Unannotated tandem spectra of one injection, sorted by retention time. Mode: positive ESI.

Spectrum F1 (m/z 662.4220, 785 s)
>70%: m/z 527.629 / 449.398 / 157.089
30-70%: m/z 491.666 / 628.442 / 267.178 / 131.090 / 135.117 / 622.446 / 349.091 / 475.175 / 572.415 / 490.337 / 521.477 / 117.086 / 243.124 / 316.157 / 389.268

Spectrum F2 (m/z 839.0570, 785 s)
>70%: m/z 839.050
<10%: m/z 523.384 / 699.462 / 566.532 / 708.434 / 283.197 / 754.245 / 294.205 / 527.235 / 631.949 / 795.570 / 289.155 / 439.201

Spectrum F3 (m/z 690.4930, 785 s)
>70%: m/z 549.489
30-70%: m/z 550.491
<10%: m/z 510.205 / 551.504

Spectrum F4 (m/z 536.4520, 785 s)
>70%: m/z 223.067 / 449.293
30-70%: m/z 281.051 / 281.064 / 496.265
10-30%: m/z 492.431 / 299.061 / 239.147 / 457.359 / 297.086 / 300.162 / 133.086 / 211.131 / 508.496 / 400.979 / 212.057 / 237.118 / 277.219

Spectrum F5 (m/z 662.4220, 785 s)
>70%: m/z 621.376 / 653.890 / 332.083
30-70%: m/z 646.466 / 252.133 / 158.107 / 367.213 / 385.349 / 553.388 / 561.936 / 528.410 / 458.143 / 522.190 / 170.987 / 306.209 / 337.218 / 383.923 / 199.075

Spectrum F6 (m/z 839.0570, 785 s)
>70%: m/z 839.053
10-30%: m/z 583.411
<10%: m/z 213.192 / 195.152 / 287.140 / 579.487 / 830.101 / 798.971 / 623.337 / 292.238 / 517.829 / 295.186 / 434.240 / 558.276 / 583.842 / 651.850 / 747.219 / 194.112

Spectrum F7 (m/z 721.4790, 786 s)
>70%: m/z 721.489
<10%: m/z 561.395 / 386.231 / 575.526 / 470.003 / 621.412 / 496.793 / 470.344 / 636.460 / 384.235 / 704.533 / 478.319 / 586.793 / 681.551 / 255.027 / 550.511 / 676.393 / 704.463

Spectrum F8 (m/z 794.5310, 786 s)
>70%: m/z 794.538
<10%: m/z 663.977 / 183.136 / 204.152 / 390.867 / 508.400 / 569.397 / 727.453 / 272.177 / 283.261 / 768.529 / 650.616 / 311.300 / 146.109 / 512.137 / 590.683 / 710.525 / 145.121

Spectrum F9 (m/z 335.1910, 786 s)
>70%: m/z 109.071 / 293.110 / 263.165 / 249.145 / 308.085
30-70%: m/z 183.122 / 138.034 / 137.133 / 280.216 / 320.142 / 185.120 / 224.105 / 275.179 / 179.074 / 317.211 / 329.714

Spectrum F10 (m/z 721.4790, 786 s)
>70%: m/z 157.102 / 453.348 / 314.279 / 707.621
30-70%: m/z 83.080 / 509.410 / 663.283 / 189.110 / 117.093 / 691.412 / 443.186 / 544.137 / 629.434 / 233.175 / 349.230 / 599.506 / 141.093 / 251.156

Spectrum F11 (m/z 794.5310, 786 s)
>70%: m/z 794.535
<10%: m/z 788.113 / 551.515 / 622.330 / 491.348 / 517.315 / 650.515 / 779.978 / 203.093 / 716.716 / 692.272 / 311.153 / 429.283 / 456.233 / 168.077 / 620.416 / 161.130 / 513.799

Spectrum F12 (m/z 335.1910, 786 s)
>70%: m/z 294.333 / 173.062 / 335.194
30-70%: m/z 253.096 / 210.994 / 179.113 / 183.113 / 81.065 / 207.099 / 171.121 / 295.168 / 140.045 / 207.137 / 194.092 / 205.116 / 261.168 / 278.179 / 289.271

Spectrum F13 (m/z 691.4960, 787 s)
>70%: m/z 550.493
<10%: m/z 314.279 / 528.327 / 551.497 / 280.263 / 629.420 / 265.266 / 464.247 / 381.302 / 607.321 / 461.212 / 539.303 / 662.445 / 493.184 / 658.424 / 269.239 / 321.286 / 244.162

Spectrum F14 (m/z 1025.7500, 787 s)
>70%: m/z 659.449
30-70%: m/z 576.728 / 768.104 / 1012.687
10-30%: m/z 912.819 / 407.718 / 812.841 / 817.298 / 971.683 / 280.825 / 856.208 / 989.672 / 923.712 / 992.658 / 881.002

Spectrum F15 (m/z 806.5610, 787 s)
>70%: m/z 544.467 / 783.425 / 752.662 / 298.996 / 397.362 / 773.530 / 687.506 / 255.180 / 413.289 / 746.617 / 99.076 / 214.137
30-70%: m/z 217.185 / 240.146 / 291.847 / 303.240 / 93.072 / 186.124

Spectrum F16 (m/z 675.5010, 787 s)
>70%: m/z 377.277 / 321.259
30-70%: m/z 235.133 / 69.079 / 252.193 / 387.208 / 591.998 / 534.478 / 195.155 / 334.240 / 517.354 / 587.425 / 394.332 / 570.365 / 215.155
10-30%: m/z 421.271 / 492.586 / 303.721

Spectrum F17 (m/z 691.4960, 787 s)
>70%: m/z 550.494 / 691.493
<10%: m/z 668.958 / 551.491 / 430.445 / 138.092 / 301.072 / 97.107 / 403.261 / 265.120 / 549.506 / 239.244 / 309.100 / 117.091 / 200.144 / 516.225 / 679.654 / 122.106

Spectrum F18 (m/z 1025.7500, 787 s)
>70%: m/z 294.147 / 739.227 / 628.060
30-70%: m/z 441.314 / 290.196

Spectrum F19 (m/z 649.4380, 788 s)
>70%: m/z 303.178 / 348.195
30-70%: m/z 173.130 / 211.132 / 273.189 / 529.478 / 623.338 / 568.941 / 541.137 / 563.379 / 571.122 / 169.088 / 282.215 / 239.091 / 285.189 / 588.307 / 101.063 / 550.254

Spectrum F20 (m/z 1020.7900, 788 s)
>70%: m/z 1020.775
30-70%: m/z 173.154
10-30%: m/z 289.240
<10%: m/z 115.106 / 233.173 / 786.488 / 505.010 / 101.102 / 812.002 / 115.118 / 116.112 / 937.372 / 323.057 / 1003.555 / 287.255 / 699.958 / 831.616 / 214.134

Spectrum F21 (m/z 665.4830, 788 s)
>70%: m/z 366.882 / 302.236 / 353.236 / 559.478
30-70%: m/z 435.347 / 380.253 / 443.352 / 389.344 / 267.151 / 295.076 / 309.270 / 443.082 / 531.442 / 57.036 / 399.369 / 603.490 / 154.073 / 175.126

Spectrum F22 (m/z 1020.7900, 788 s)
>70%: m/z 1020.802
10-30%: m/z 173.152 / 115.113 / 349.242 / 231.206 / 409.250 / 937.364 / 173.159 / 854.531 / 800.329
<10%: m/z 555.392 / 606.384 / 656.925 / 232.206 / 131.111 / 231.184 / 253.106 / 393.318

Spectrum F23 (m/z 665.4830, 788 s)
>70%: m/z 369.253 / 381.366
30-70%: m/z 594.383 / 355.133 / 307.178 / 311.287 / 440.962 / 548.459 / 609.421 / 625.403 / 520.405 / 606.413 / 619.502 / 652.857 / 246.127 / 353.255 / 467.165 / 524.459

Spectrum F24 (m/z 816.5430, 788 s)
>70%: m/z 816.532
10-30%: m/z 287.109 / 233.181 / 166.130 / 517.393 / 595.045
<10%: m/z 671.415 / 813.762 / 535.280 / 327.226 / 341.196 / 587.337 / 357.062 / 673.473 / 608.445 / 634.862 / 790.163 / 800.601

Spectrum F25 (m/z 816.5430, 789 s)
>70%: m/z 816.548
<10%: m/z 696.029 / 98.072 / 431.260 / 753.526 / 116.143 / 502.965 / 559.414 / 799.480 / 275.060 / 658.367 / 353.192 / 723.411 / 117.091 / 214.120 / 357.050 / 367.208 / 742.538

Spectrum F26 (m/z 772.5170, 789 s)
>70%: m/z 772.521
<10%: m/z 131.068 / 291.187 / 526.984 / 363.252 / 764.777 / 146.112 / 702.366 / 752.952 / 141.093 / 173.130 / 491.851 / 163.146 / 488.850 / 685.441 / 177.116 / 582.417 / 591.301

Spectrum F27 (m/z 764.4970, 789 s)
>70%: m/z 764.490
10-30%: m/z 589.019 / 685.447 / 108.069 / 194.118 / 678.941 / 683.616 / 743.735 / 493.489 / 232.130 / 80.951 / 371.265 / 397.158 / 598.340 / 299.090 / 364.300 / 494.370 / 481.755

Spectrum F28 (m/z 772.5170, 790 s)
>70%: m/z 772.521
<10%: m/z 758.214 / 756.602 / 646.953 / 652.527 / 137.136 / 455.229 / 736.492 / 397.269 / 435.279 / 650.959 / 209.102 / 568.169 / 359.261 / 435.236 / 185.079 / 335.181 / 346.185

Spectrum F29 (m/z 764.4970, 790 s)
>70%: m/z 764.498
<10%: m/z 537.508 / 718.497 / 510.435 / 325.163 / 458.293 / 410.295 / 702.403 / 368.292 / 538.491 / 177.161 / 675.362 / 210.143 / 690.459 / 482.444 / 689.489 / 105.065 / 347.169

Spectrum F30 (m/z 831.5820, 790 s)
>70%: m/z 831.587
10-30%: m/z 355.065 / 699.985
<10%: m/z 281.046 / 281.058 / 503.112 / 133.091 / 600.424 / 430.092 / 369.131 / 281.068 / 715.544 / 272.173 / 221.092 / 790.232 / 699.445 / 588.774 / 115.079

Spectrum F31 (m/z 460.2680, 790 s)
>70%: m/z 386.232 / 330.157
30-70%: m/z 420.337 / 273.092 / 385.223 / 386.217 / 387.225 / 207.209 / 376.221 / 419.329
10-30%: m/z 253.124 / 253.137 / 267.139 / 303.038 / 371.194 / 305.164 / 387.209 / 388.213

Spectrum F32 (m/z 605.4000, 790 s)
>70%: m/z 605.400
10-30%: m/z 565.391
<10%: m/z 222.198 / 354.995 / 365.340 / 560.377 / 447.250 / 224.070 / 300.077 / 288.212 / 507.411 / 203.165 / 195.128 / 244.150 / 420.780 / 247.152 / 277.103 / 452.841

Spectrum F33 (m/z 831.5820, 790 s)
>70%: m/z 831.589
10-30%: m/z 355.076 / 756.900
<10%: m/z 789.491 / 170.093 / 281.069 / 356.064 / 503.110 / 221.091 / 181.129 / 800.679 / 441.303 / 117.092 / 577.277 / 672.940 / 429.297 / 200.225 / 600.464

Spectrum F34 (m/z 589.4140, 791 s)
>70%: m/z 283.276 / 204.114
30-70%: m/z 553.392 / 507.309 / 133.086 / 219.174 / 468.149 / 486.399 / 241.113 / 420.247 / 415.382 / 465.137 / 301.253 / 317.115 / 506.991 / 572.328 / 179.140 / 355.060

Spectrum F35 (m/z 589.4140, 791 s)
>70%: m/z 430.316 / 549.350 / 553.419
30-70%: m/z 152.995 / 101.066 / 471.345 / 267.161 / 233.164 / 382.237 / 434.224 / 461.315 / 559.372 / 554.443 / 145.014 / 448.295 / 547.151

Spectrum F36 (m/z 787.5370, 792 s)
>70%: m/z 787.526
10-30%: m/z 769.376
<10%: m/z 530.424 / 529.339 / 659.506 / 604.493 / 702.483 / 770.021 / 673.476 / 387.306 / 716.394 / 113.104 / 363.311 / 291.213 / 612.868 / 231.206 / 546.187 / 670.477

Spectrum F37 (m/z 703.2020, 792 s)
>70%: m/z 355.074 / 356.069
30-70%: m/z 430.088 / 372.100 / 281.054 / 357.071 / 431.088 / 371.110 / 341.014 / 373.103
10-30%: m/z 223.064 / 342.019 / 371.091 / 356.085 / 372.122 / 445.125 / 429.103 / 224.063

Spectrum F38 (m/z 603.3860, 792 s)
>70%: m/z 519.666 / 213.115 / 562.969 / 586.042 / 563.183
30-70%: m/z 288.186 / 110.104 / 310.309 / 464.255 / 585.490 / 549.406 / 260.158 / 264.193 / 374.223 / 459.314 / 536.385 / 562.417 / 563.414

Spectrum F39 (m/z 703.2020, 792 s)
>70%: m/z 355.073 / 356.073 / 371.102
30-70%: m/z 429.089 / 372.100 / 357.073 / 431.086 / 430.091 / 341.018
10-30%: m/z 343.022 / 297.085 / 373.097 / 281.050 / 372.114 / 223.072 / 431.099 / 342.029 / 373.111

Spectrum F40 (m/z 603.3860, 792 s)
>70%: m/z 603.387
30-70%: m/z 441.310 / 314.293 / 385.353
10-30%: m/z 252.200 / 407.347 / 499.345 / 541.498 / 500.667 / 337.180 / 95.087 / 313.240 / 492.317 / 585.503 / 107.083 / 289.176 / 307.123 / 442.751

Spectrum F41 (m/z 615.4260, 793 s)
>70%: m/z 306.103 / 74.103
30-70%: m/z 337.251 / 222.153 / 416.258 / 517.326 / 599.277 / 488.908 / 499.172 / 558.412 / 574.404 / 129.097 / 202.095 / 412.954 / 317.155 / 347.222 / 584.462 / 432.314

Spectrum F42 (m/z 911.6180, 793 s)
>70%: m/z 911.626
10-30%: m/z 839.553 / 849.951 / 441.227 / 870.978 / 593.445 / 909.451 / 681.443
<10%: m/z 758.042 / 636.482 / 907.069 / 355.783 / 675.301 / 293.224 / 870.054 / 169.115 / 388.283 / 248.091

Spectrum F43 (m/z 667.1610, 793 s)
>70%: m/z 341.022
30-70%: m/z 429.086 / 355.079 / 327.247
10-30%: m/z 429.101 / 341.009 / 342.026 / 327.278 / 401.186 / 429.198 / 430.098 / 342.014 / 356.066 / 482.307
<10%: m/z 493.387 / 341.046 / 356.077 / 133.874

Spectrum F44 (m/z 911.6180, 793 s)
>70%: m/z 911.611
<10%: m/z 415.199 / 441.231 / 780.824 / 730.383 / 178.128 / 457.203 / 610.303 / 611.276 / 668.531 / 892.643 / 213.848 / 175.132 / 318.271 / 369.263 / 387.269 / 542.944 / 574.201

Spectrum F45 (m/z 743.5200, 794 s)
>70%: m/z 743.525
<10%: m/z 588.395 / 101.102 / 497.310 / 679.465 / 700.987 / 709.536 / 443.883 / 559.414 / 700.344 / 186.130 / 320.222 / 374.305 / 715.457 / 163.105 / 425.236 / 625.885 / 246.208

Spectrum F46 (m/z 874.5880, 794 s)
>70%: m/z 874.593
<10%: m/z 525.306 / 848.633 / 621.526 / 790.591 / 233.176 / 833.521 / 670.151 / 705.407 / 341.026 / 356.068 / 362.251 / 706.445 / 817.667 / 817.217 / 186.129 / 259.184 / 294.099

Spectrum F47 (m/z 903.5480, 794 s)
>70%: m/z 903.544
10-30%: m/z 699.999 / 898.929 / 835.347 / 487.388
<10%: m/z 886.394 / 578.277 / 538.394 / 264.178 / 814.717 / 823.058 / 895.151 / 93.072 / 765.493 / 619.433 / 813.431 / 890.660

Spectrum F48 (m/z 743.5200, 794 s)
>70%: m/z 743.524
<10%: m/z 240.878 / 262.184 / 334.230 / 407.300 / 574.002 / 306.204 / 233.183 / 248.158 / 277.216 / 365.279 / 255.176 / 320.219 / 333.206 / 390.291 / 410.221 / 325.273 / 700.486

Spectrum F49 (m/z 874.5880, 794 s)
>70%: m/z 874.587
<10%: m/z 821.367 / 558.360 / 804.983 / 801.480 / 706.455 / 472.307 / 233.139 / 699.987 / 706.430 / 808.564 / 675.399 / 59.051 / 764.827 / 834.912 / 735.536 / 353.277 / 457.342

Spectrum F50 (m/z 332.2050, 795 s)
>70%: m/z 290.188 / 303.199 / 116.988 / 289.179 / 136.105 / 176.208 / 200.882
30-70%: m/z 241.280 / 290.204

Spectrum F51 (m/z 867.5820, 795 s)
>70%: m/z 867.579
<10%: m/z 822.542 / 129.057 / 85.065 / 678.739 / 714.945 / 448.350 / 695.515 / 503.713 / 97.064 / 304.146 / 442.431 / 320.086 / 555.217

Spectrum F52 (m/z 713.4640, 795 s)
>70%: m/z 713.471
<10%: m/z 444.970 / 174.150 / 545.316 / 399.292 / 219.169 / 299.267 / 383.280 / 415.302 / 645.463 / 591.493 / 567.429 / 591.054 / 608.523 / 651.310 / 327.258 / 678.447 / 117.091

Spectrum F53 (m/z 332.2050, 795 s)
>70%: m/z 185.119
30-70%: m/z 332.203 / 315.303 / 121.067
10-30%: m/z 273.131 / 91.052 / 119.092 / 314.286 / 145.023

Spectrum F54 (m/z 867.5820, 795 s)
>70%: m/z 867.587
<10%: m/z 441.293 / 176.143 / 516.265 / 255.161 / 597.477 / 860.814 / 738.328 / 272.203 / 271.242 / 795.547 / 133.086 / 289.194 / 483.349 / 830.864 / 233.169 / 450.360 / 459.241

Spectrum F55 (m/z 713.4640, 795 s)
>70%: m/z 713.456
<10%: m/z 632.956 / 684.466 / 678.541 / 117.094 / 157.074 / 261.181 / 117.085 / 416.245 / 518.437 / 670.448 / 572.485 / 176.115 / 377.255 / 441.320 / 549.489 / 558.413 / 630.451

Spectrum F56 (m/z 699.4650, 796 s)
>70%: m/z 537.442 / 661.505 / 455.301 / 265.272 / 305.158 / 396.430 / 529.392 / 681.521 / 101.091 / 576.706
30-70%: m/z 127.038 / 175.144 / 287.232 / 569.526 / 424.222 / 425.082 / 199.140 / 261.051

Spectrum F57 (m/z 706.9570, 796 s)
>70%: m/z 706.957 / 663.455 / 440.357 / 495.261
30-70%: m/z 549.397 / 509.950 / 330.687 / 547.479 / 267.270 / 627.391 / 607.386 / 309.228 / 373.089 / 414.190 / 233.177 / 662.396 / 663.436
10-30%: m/z 607.418

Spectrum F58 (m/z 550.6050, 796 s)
>70%: m/z 321.094 / 261.183 / 81.069 / 197.127
30-70%: m/z 464.386 / 452.408 / 496.252 / 448.350 / 529.119 / 317.172 / 510.299 / 376.195 / 335.219 / 494.460 / 230.205 / 273.138 / 296.214

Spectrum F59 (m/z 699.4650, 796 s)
>70%: m/z 481.743 / 589.729 / 606.408
30-70%: m/z 225.261 / 88.045 / 89.063 / 632.483 / 681.552 / 175.135 / 425.420 / 456.288 / 472.298 / 593.086 / 597.371 / 372.221 / 445.309 / 586.088 / 641.516

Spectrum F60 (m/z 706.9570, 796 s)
>70%: m/z 115.080 / 117.093
30-70%: m/z 289.152 / 441.293 / 441.326 / 706.954 / 166.130 / 457.409 / 663.459 / 355.277 / 626.381 / 620.743 / 291.211 / 617.437 / 611.496 / 667.425 / 59.051 / 388.218

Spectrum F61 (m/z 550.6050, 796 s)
>70%: m/z 383.180 / 191.184 / 506.343 / 363.124 / 469.302 / 297.062 / 210.154 / 404.374
30-70%: m/z 215.050 / 293.185 / 510.416 / 296.253 / 255.187 / 349.104 / 220.064 / 495.260 / 393.389 / 441.169

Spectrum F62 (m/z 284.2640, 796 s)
>70%: m/z 88.080 / 102.095
30-70%: m/z 116.107 / 88.072
10-30%: m/z 141.077 / 95.083 / 117.107 / 172.180 / 96.078 / 132.007 / 86.060 / 242.249 / 84.048 / 112.115 / 188.119 / 250.977 / 102.086 / 71.050

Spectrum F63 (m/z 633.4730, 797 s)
>70%: m/z 633.464
10-30%: m/z 616.591
<10%: m/z 486.686 / 498.311 / 337.264 / 336.117 / 570.362 / 615.538 / 248.096 / 424.186 / 472.418 / 251.152 / 230.112 / 243.886 / 530.406 / 603.883

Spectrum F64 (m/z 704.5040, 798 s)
>70%: m/z 563.503
10-30%: m/z 564.519 / 508.310 / 210.121 / 660.392 / 564.503
<10%: m/z 449.239 / 677.377 / 280.147 / 562.827 / 687.574 / 564.005 / 75.044 / 431.067 / 549.479 / 342.248 / 513.384 / 280.188

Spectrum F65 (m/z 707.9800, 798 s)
>70%: m/z 147.125 / 663.450
30-70%: m/z 71.088 / 607.394 / 421.289 / 645.443 / 663.471 / 326.099 / 251.180 / 176.136 / 695.205 / 519.392 / 597.307 / 245.229 / 407.297
10-30%: m/z 118.092 / 227.174 / 452.369

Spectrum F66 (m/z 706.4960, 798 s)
>70%: m/z 706.503
30-70%: m/z 117.101 / 117.095 / 539.288 / 108.086
10-30%: m/z 661.429 / 383.213 / 115.076 / 116.079 / 378.213 / 138.092 / 57.074 / 59.054 / 561.355 / 146.112 / 418.512 / 468.301 / 291.226

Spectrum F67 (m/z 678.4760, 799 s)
>70%: m/z 101.097 / 537.500
30-70%: m/z 538.507 / 661.730 / 99.081 / 101.058 / 308.163 / 191.134 / 659.480 / 236.135 / 343.196 / 367.298 / 594.494
10-30%: m/z 520.361 / 347.190 / 632.400 / 214.131 / 256.121

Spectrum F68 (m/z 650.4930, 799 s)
>70%: m/z 256.129 / 567.331
30-70%: m/z 605.500 / 395.175 / 599.584
10-30%: m/z 227.197 / 611.429 / 131.089 / 634.451 / 479.365 / 607.519 / 459.508 / 554.400 / 568.478 / 69.069 / 613.258

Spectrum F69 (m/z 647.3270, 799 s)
>70%: m/z 116.083 / 305.234 / 267.165 / 361.233
30-70%: m/z 175.152 / 264.263 / 438.230 / 461.132 / 221.154 / 620.965 / 430.190 / 115.074 / 132.096 / 291.222 / 308.309 / 335.107 / 359.720 / 564.958

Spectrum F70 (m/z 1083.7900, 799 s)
>70%: m/z 1083.777
<10%: m/z 873.697 / 538.269 / 1038.724 / 776.595 / 1064.197 / 932.588 / 1063.165 / 568.957

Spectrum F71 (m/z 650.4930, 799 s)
>70%: m/z 394.268 / 363.292
30-70%: m/z 403.364 / 381.220 / 633.466 / 565.339 / 612.499 / 587.483
10-30%: m/z 607.513 / 115.074 / 592.482 / 593.357 / 346.235 / 279.272 / 368.168 / 525.457 / 526.443

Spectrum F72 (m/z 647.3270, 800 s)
>70%: m/z 330.198 / 328.204 / 121.102 / 562.427 / 612.447
30-70%: m/z 199.095 / 406.238 / 477.366 / 445.772 / 475.806 / 246.182 / 457.283 / 209.081 / 459.383 / 176.148 / 266.171 / 392.243 / 547.484

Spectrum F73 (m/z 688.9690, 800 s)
>70%: m/z 549.490
30-70%: m/z 101.058
10-30%: m/z 101.066 / 254.137 / 662.408 / 89.068
<10%: m/z 672.462 / 361.309 / 232.134 / 644.250 / 549.446 / 681.150 / 159.106 / 220.124 / 275.184 / 436.280 / 597.519 / 606.394

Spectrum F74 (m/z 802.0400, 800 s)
>70%: m/z 802.045
<10%: m/z 291.229 / 592.330 / 349.251 / 759.895 / 163.120 / 407.322 / 559.324 / 647.539 / 792.503 / 186.128 / 212.142 / 649.487 / 647.442 / 676.546 / 728.511 / 215.130 / 458.159

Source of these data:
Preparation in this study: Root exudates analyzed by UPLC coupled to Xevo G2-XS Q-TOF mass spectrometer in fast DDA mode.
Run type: pooled QC
Study: CoverCrop RootExudates LCMS/MS DDA
